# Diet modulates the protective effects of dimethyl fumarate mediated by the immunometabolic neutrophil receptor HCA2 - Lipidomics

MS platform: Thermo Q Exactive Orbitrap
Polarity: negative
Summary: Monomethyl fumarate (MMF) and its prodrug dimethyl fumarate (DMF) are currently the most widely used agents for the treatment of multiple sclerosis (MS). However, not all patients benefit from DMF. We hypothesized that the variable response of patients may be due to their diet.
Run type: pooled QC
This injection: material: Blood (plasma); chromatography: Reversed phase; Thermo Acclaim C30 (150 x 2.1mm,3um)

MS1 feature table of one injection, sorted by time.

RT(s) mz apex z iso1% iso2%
1041 780.6364 4.1e4 1 52 -
1041 858.7117 2.7e4 - - -
1042 729.6392 2.2e5 1 48 12
1042 779.5396 3.8e4 - - -
1044 762.5293 4.1e4 1 37 -
1044 796.5225 3.0e4 1 60 96
1046 1010.7628 5.6e4 1 69 -
1050 873.7123 2.0e5 1 59 17
1050 941.7001 4.7e4 1 58 23
1053 870.7094 8.6e4 1 55 15
1053 784.6272 3.4e4 1 45 -
1053 824.7033 3.3e4 1 50 -
1059 960.7506 1.4e5 1 60 22
1059 1123.7899 3.5e4 1 68 29
1059 509.4958 3.0e4 - - -
1059 1028.7374 3.0e4 1 66 -
1061 986.7612 8.5e4 1 64 -
1061 678.6459 3.1e4 1 51 -
1066 982.8002 3.2e4 1 60 -
1068 682.6409 2.2e5 1 49 12
1068 636.6348 1.1e5 1 48 11
1068 699.6311 8.5e4 1 52 -
1068 672.6121 7.0e4 1 47 37
1068 652.6302 2.8e4 1 40 -
1070 786.6441 5.7e4 1 46 17
1076 680.6596 6.9e4 1 43 -
1076 726.6651 6.4e4 1 47 -
1078 836.6583 3.6e4 1 44 -
1079 812.5349 8.6e4 1 49 34
1079 776.5449 8.3e4 1 53 -
1079 793.5553 7.0e4 1 71 -
1079 808.6157 6.6e4 1 58 -
1079 762.6255 6.5e4 1 60 -
1079 708.6533 5.6e4 1 52 -
1079 738.6646 5.5e4 1 73 -
1079 728.5588 4.2e4 1 62 -
1079 731.5587 3.7e4 - - -
1079 874.6938 3.3e4 1 55 -
1079 771.6650 3.2e4 1 78 -
1081 810.5375 7.1e4 1 54 -
1081 730.5572 4.8e4 - - -
1081 942.8140 4.5e4 1 67 -
1081 783.5266 4.2e4 1 51 -
1083 1004.7728 3.0e4 1 66 -
1086 884.7239 3.2e4 1 54 -
1093 916.7081 3.9e4 1 56 -
1094 989.7841 4.5e4 - - -
1096 1012.7793 1.1e5 1 60 -
1097 709.6592 5.1e4 - - -
1097 725.6459 3.4e4 1 45 -
1100 650.6494 1.9e5 1 45 11
1100 686.6265 1.3e5 1 43 33
1100 713.6458 1.2e5 1 54 13
1100 1038.7955 3.0e4 1 72 -
1102 868.7453 3.2e4 1 55 -
1103 862.6149 3.2e4 1 66 -
1105 740.6820 3.1e4 1 53 -
1108 694.6756 3.0e4 1 51 -
1111 988.7798 1.8e5 1 65 31
1111 708.6556 1.8e5 1 48 -
1111 662.6496 8.7e4 1 46 10
1111 698.6269 5.9e4 1 48 39
1111 1056.7674 4.2e4 1 56 -
1112 725.6459 7.3e4 1 40 -
1114 1014.7920 5.4e4 1 73 -
1119 649.3717 3.6e4 - - -
1121 964.7801 2.9e4 1 57 -
1121 537.5280 2.9e4 1 40 -
1131 680.6609 3.4e4 1 46 -
1131 710.6718 3.0e4 1 44 -
1134 505.5020 3.3e4 1 33 -
1138 738.7030 2.8e4 1 50 -
1141 722.6715 4.3e4 1 50 -
1143 1017.8152 4.8e4 - - -
1145 1040.8106 4.2e4 1 55 -
1152 658.3970 6.5e4 - - -
1152 1164.9609 4.2e4 - - -
1152 1012.7307 4.0e4 1 74 -
1152 1108.8976 3.7e4 1 86 40
1152 1193.9957 3.2e4 1 45 -
1157 1016.8120 6.6e4 - - -
1166 988.7296 7.3e4 1 65 -
1166 999.7256 5.9e4 1 78 -
1174 884.8223 4.3e4 - - -
1174 916.8553 3.5e4 - - -
1180 892.8103 2.7e4 - - -
1182 898.8311 4.5e4 - - -
1182 952.8087 3.5e4 - - -
1182 966.8187 3.4e4 - - -
1182 1020.7952 2.8e4 - - -
1185 686.4274 1.5e5 - - -
1185 648.3679 8.8e4 - - -
1185 862.6887 4.9e4 1 73 -
1185 1136.9278 4.6e4 1 93 -
1185 870.8071 4.2e4 - - -
1185 650.3653 3.5e4 - - -
1185 938.7948 3.4e4 - - -
1187 676.3985 2.0e5 1 46 -
1187 1165.9583 4.0e4 1 53 -
1187 1154.9317 3.9e4 - - -
1187 668.3669 3.8e4 - - -
1187 690.4503 3.3e4 1 49 -
1187 659.3996 3.2e4 - - -
1187 679.3989 3.1e4 - - -
1191 1132.8017 6.2e4 - - -
1191 565.5590 3.0e4 - - -
1191 1038.8156 2.8e4 - - -
1193 756.8336 2.8e4 - - -
1193 1006.7812 2.7e4 - - -
1196 734.8316 6.8e4 1 17 -
1198 598.8561 8.6e4 - - -
1198 666.8438 7.9e4 - - -
1198 394.8919 6.6e4 - - -
1198 1092.9064 5.7e4 1 76 -
1198 680.8596 5.6e4 - - -
1198 802.8193 5.6e4 - - -
1198 612.8713 5.4e4 - - -
1198 816.8347 5.0e4 - - -
1198 830.8424 4.7e4 - - -
1198 530.8679 4.4e4 - - -
1201 748.8470 5.5e4 - - -
1201 579.5741 3.3e4 1 36 -
1204 678.3961 7.3e4 - - -
1204 687.4303 6.9e4 1 30 -
1204 666.3696 5.9e4 1 47 -
1204 700.4448 3.9e4 - - -
1207 1126.8975 3.6e4 1 86 -
1207 1192.9901 3.6e4 - - -
1207 1155.9335 3.1e4 - - -
1207 1182.9626 2.7e4 1 87 63
1211 700.4794 4.5e4 1 43 -
1211 1119.9099 4.1e4 1 56 -
1213 762.8534 4.6e4 - - -
1215 1078.8296 7.9e4 - - -
1215 793.8677 6.5e4 - - -
1215 780.8787 4.8e4 - - -
1215 714.9295 3.9e4 - - -
1215 595.8605 3.7e4 - - -
1215 1200.7896 3.4e4 - - -
1215 1268.7756 3.2e4 - - -
1215 959.8462 3.2e4 - - -
1215 1002.8543 3.0e4 - - -
1215 715.8469 3.0e4 - - -
1215 891.8580 3.0e4 - - -
1215 494.9115 2.9e4 - - -
1215 972.8649 2.8e4 - - -
1215 826.8589 2.8e4 - - -
1218 684.9182 7.6e4 - - -
1218 752.9063 7.1e4 - - -
1218 820.8944 6.3e4 - - -
1218 700.9136 6.2e4 1 21 -
1218 687.8937 4.5e4 - - -
1218 593.5894 4.3e4 1 46 -
1218 374.9067 3.2e4 - - -
1218 579.8724 3.1e4 - - -
1218 640.8435 3.0e4 - - -
1220 558.8876 3.4e4 - - -
1220 408.9078 3.2e4 - - -
1220 672.8609 2.8e4 - - -
1223 521.9140 1.0e5 1 36 -
1223 496.9498 4.2e4 - - -
1223 398.9511 4.2e4 - - -
1223 544.8826 3.5e4 - - -
1226 578.8699 2.9e5 - - -
1226 978.8514 1.4e5 - - -
1226 564.9375 6.4e4 - - -
1226 590.9034 5.3e4 - - -
1226 469.9134 4.4e4 - - -
1226 604.8721 3.5e4 - - -
1226 662.8710 3.4e4 - - -
1229 952.8399 6.1e4 1 77 -
1229 671.9065 5.1e4 - - -
1229 658.8924 3.9e4 - - -
1229 492.9164 3.2e4 - - -
1231 704.4286 1.6e5 1 47 40
1231 714.4575 1.3e5 1 43 -
1231 732.4597 8.6e4 1 58 48
1231 648.3661 7.4e4 - - -
1231 677.4002 6.7e4 - - -
1231 760.4917 5.8e4 1 46 -
1231 694.4001 5.3e4 - - -
1231 902.8380 5.3e4 - - -
1231 768.9003 4.6e4 - - -
1231 1024.8592 4.0e4 - - -
1231 696.3979 3.5e4 - - -
1231 728.4736 3.4e4 - - -
1231 798.5515 3.4e4 - - -
1231 718.4819 3.1e4 - - -
1231 728.5101 3.0e4 - - -
1234 918.8099 1.1e5 1 26 36
1234 954.8516 7.4e4 - - -
1234 1000.8113 5.9e4 - - -
1234 852.8178 5.1e4 - - -
1234 945.8288 5.1e4 - - -
1234 1054.7847 4.9e4 1 38 54
1234 1092.8448 3.6e4 - - -
1234 1013.8177 3.5e4 1 76 -
1234 997.8314 3.4e4 - - -
1234 1214.8054 3.4e4 - - -
1234 758.8711 3.3e4 - - -
1234 904.8789 3.2e4 - - -
1234 944.8169 2.7e4 - - -
1237 860.8508 3.1e5 1 15 7
1237 928.8388 2.8e5 1 21 -
1237 874.8666 1.8e5 1 19 -
1237 1121.9232 1.0e5 1 76 -
1237 630.8877 9.2e4 - - -
1237 932.8259 8.2e4 1 20 -
1237 784.8318 6.0e4 - - -
1237 1146.8174 4.7e4 - - -
1237 1068.8001 4.4e4 - - -
1237 848.8670 4.1e4 - - -
1237 1189.9104 3.9e4 1 64 -
1237 782.9139 3.8e4 - - -
1237 823.8698 3.6e4 - - -
1237 984.8436 3.4e4 - - -
1237 908.7827 2.9e4 - - -
1237 1041.0410 2.9e4 - - -
1240 769.0895 8.9e4 - - -
1240 648.8552 8.6e4 - - -
1240 725.8794 7.8e4 - - -
1240 524.8977 7.6e4 - - -
1240 603.9178 6.4e4 - - -
1240 562.8993 5.9e4 - - -
1240 619.9053 5.6e4 - - -
1240 694.8655 4.8e4 - - -
1240 626.8763 4.6e4 - - -
1240 551.9172 4.4e4 - - -
1240 527.8724 3.6e4 - - -
1240 594.8824 3.6e4 - - -
1240 646.9409 3.6e4 - - -
1242 497.1389 1.1e5 1 21 -
1242 701.1019 9.6e4 - - -
1242 1095.9082 8.3e4 1 63 33
1242 409.3115 4.1e4 - - -
1242 265.1482 3.0e4 - - -
1242 715.1177 2.8e4 - - -
1245 293.1759 1.6e5 1 20 -
1245 429.1509 9.1e4 1 23 -
1245 519.1497 3.9e4 - - -
1248 565.1263 1.2e5 1 20 -
1248 1053.8865 7.8e4 1 75 -
1248 379.1567 5.0e4 - - -
1248 621.6201 4.6e4 - - -
1248 607.6050 3.0e4 - - -
1248 480.9546 3.0e4 - - -
1251 510.8819 2.4e5 - - -
1251 384.9356 1.8e5 - - -
1251 316.9478 1.6e5 - - -
1251 466.9387 1.6e5 1 10 -
1251 589.9018 1.4e5 - - -
1251 633.1142 1.0e5 - - -
1251 616.9299 1.0e5 1 14 -
1251 580.8671 9.9e4 1 12 -
1251 930.8507 8.4e4 1 55 -
1251 512.8787 7.5e4 - - -
1251 453.9267 3.2e4 - - -
1251 330.9636 3.1e4 - - -
1253 980.8684 1.5e5 1 74 34
1253 605.8898 1.3e5 - - -
1253 660.8735 1.1e5 - - -
1253 592.8855 1.1e5 1 10 -
1253 698.8740 9.3e4 - - -
1253 632.9256 7.1e4 - - -
1253 442.8944 5.7e4 - - -
1253 970.8294 4.6e4 1 58 -
1253 644.9033 3.7e4 - - -
1253 638.8265 3.5e4 - - -
1253 500.8531 3.4e4 - - -
1253 570.8380 3.2e4 - - -
1253 663.8482 3.1e4 - - -
1253 306.9190 3.1e4 - - -
1253 905.8376 3.0e4 - - -
1253 688.8458 2.7e4 - - -
1256 738.8907 3.1e5 1 13 -
1256 646.8581 2.6e5 1 10 -
1256 806.8772 2.6e5 1 14 -
1256 714.8453 2.4e5 - - -
1256 782.8329 1.9e5 1 14 -
1256 942.8540 1.8e5 1 21 17
1256 996.8243 1.6e5 - - -
1256 850.8205 1.4e5 - - -
1256 956.8677 1.4e5 1 51 -
1256 1010.8420 1.2e5 - - -
1256 537.9016 1.1e5 - - -
1256 796.8484 1.0e5 - - -
1256 1064.8127 1.0e5 1 22 -
1256 673.8768 1.0e5 - - -
1256 864.8359 9.2e4 - - -
1256 676.3974 8.9e4 - - -
1256 732.4601 8.8e4 1 48 -
1256 716.8430 8.0e4 - - -
1256 741.8647 7.7e4 1 40 -
1256 986.7956 7.7e4 - - -
1256 766.8617 7.7e4 - - -
1256 742.4889 6.9e4 1 56 -
1256 888.8811 6.7e4 - - -
1256 837.0778 6.5e4 1 34 -
1256 834.8501 6.5e4 - - -
1256 809.8513 5.9e4 1 43 -
1256 760.4912 5.7e4 1 51 36
1256 877.8388 5.4e4 - - -
1256 905.0649 5.3e4 1 31 -
1256 704.8174 5.3e4 - - -
1256 770.5202 5.1e4 1 44 -
1256 712.8898 4.9e4 - - -
1256 568.8409 4.8e4 - - -
1256 946.8370 4.7e4 1 55 -
1256 636.8296 4.7e4 - - -
1256 755.8801 4.5e4 - - -
1256 722.4315 4.3e4 1 34 58
1256 840.7926 4.2e4 - - -
1256 1122.7700 4.0e4 - - -
1256 726.8790 3.8e4 - - -
1256 973.0533 3.8e4 - - -
1256 730.8589 3.7e4 - - -
1256 772.8050 3.7e4 - - -
1256 850.9042 3.6e4 - - -
1256 788.5227 3.5e4 - - -
1256 782.9137 3.5e4 - - -
1256 908.7810 3.4e4 - - -
1256 988.7910 3.4e4 - - -
1256 836.8890 3.4e4 - - -
1256 706.8150 3.3e4 - - -
1256 731.8351 3.1e4 - - -
1256 774.8025 3.0e4 - - -
1256 866.8361 2.9e4 - - -
1256 560.9042 2.9e4 - - -
1256 986.8780 2.9e4 - - -
1256 973.8603 2.8e4 - - -
1256 918.8892 2.7e4 - - -
1259 728.8616 1.1e5 - - -
1259 548.9424 6.6e4 - - -
1259 311.2023 5.5e4 - - -
1259 798.8470 4.1e4 - - -
1259 1136.7891 3.6e4 - - -
1259 824.8204 3.3e4 - - -
1259 622.8971 2.8e4 - - -
1261 339.2003 1.3e5 - - -
1267 378.1536 1.4e5 - - -
1267 351.1346 4.5e4 - - -
1267 393.1722 3.6e4 1 22 -
1267 1191.9252 2.8e4 1 77 -
1270 438.0984 3.3e4 - - -
1270 428.0696 2.9e4 - - -
1270 340.2035 2.7e4 - - -
1272 1123.9373 1.2e5 1 71 28
1272 932.8667 8.3e4 1 70 -
1272 958.8818 7.3e4 1 69 -
1272 1097.9207 4.0e4 1 55 -
1272 635.6357 3.8e4 1 45 -
1275 497.1670 2.8e4 1 36 -
1278 311.1691 1.2e5 - - -
1278 649.6513 6.3e4 1 43 -
1278 663.6671 4.1e4 1 46 13
1278 352.8537 3.7e4 - - -
1278 366.8689 3.2e4 - - -
1283 534.9262 3.2e5 - - -
1283 670.9020 2.9e5 1 10 -
1283 578.8694 2.8e5 1 9 30
1283 792.8613 2.5e5 1 12 -
1283 646.8574 2.1e5 - - -
1283 510.8817 2.1e5 - - -
1283 738.8895 2.1e5 1 14 -
1283 325.1847 1.9e5 - - -
1283 714.8451 1.7e5 - - -
1283 860.8493 1.6e5 1 13 -
1283 806.8769 1.4e5 - - -
1283 316.9476 1.2e5 - - -
1283 384.9354 1.1e5 - - -
1283 928.8369 1.0e5 - - -
1283 592.8851 1.0e5 - - -
1283 565.1261 1.0e5 1 24 -
1283 874.8651 9.9e4 - - -
1283 782.8323 9.6e4 - - -
1283 605.8887 9.4e4 - - -
1283 616.9298 9.2e4 - - -
1283 660.8732 8.5e4 - - -
1283 537.9008 8.0e4 - - -
1283 633.1140 7.7e4 - - -
1283 701.1018 7.1e4 - - -
1283 942.8526 7.0e4 - - -
1283 728.8605 6.8e4 - - -
1283 684.9176 6.5e4 - - -
1283 996.8240 6.4e4 1 30 -
1283 850.8201 6.4e4 - - -
1283 512.8785 6.2e4 - - -
1283 648.8548 6.0e4 - - -
1283 524.8973 5.8e4 - - -
1283 796.8481 5.7e4 - - -
1283 632.9247 5.7e4 - - -
1283 698.8743 5.7e4 - - -
1283 918.8083 5.6e4 - - -
1283 315.0417 5.5e4 - - -
1283 766.8616 5.3e4 - - -
1283 752.9053 5.3e4 - - -
1283 864.8355 5.2e4 - - -
1283 548.9420 5.1e4 - - -
1283 1064.8116 5.1e4 - - -
1283 1010.8401 5.0e4 - - -
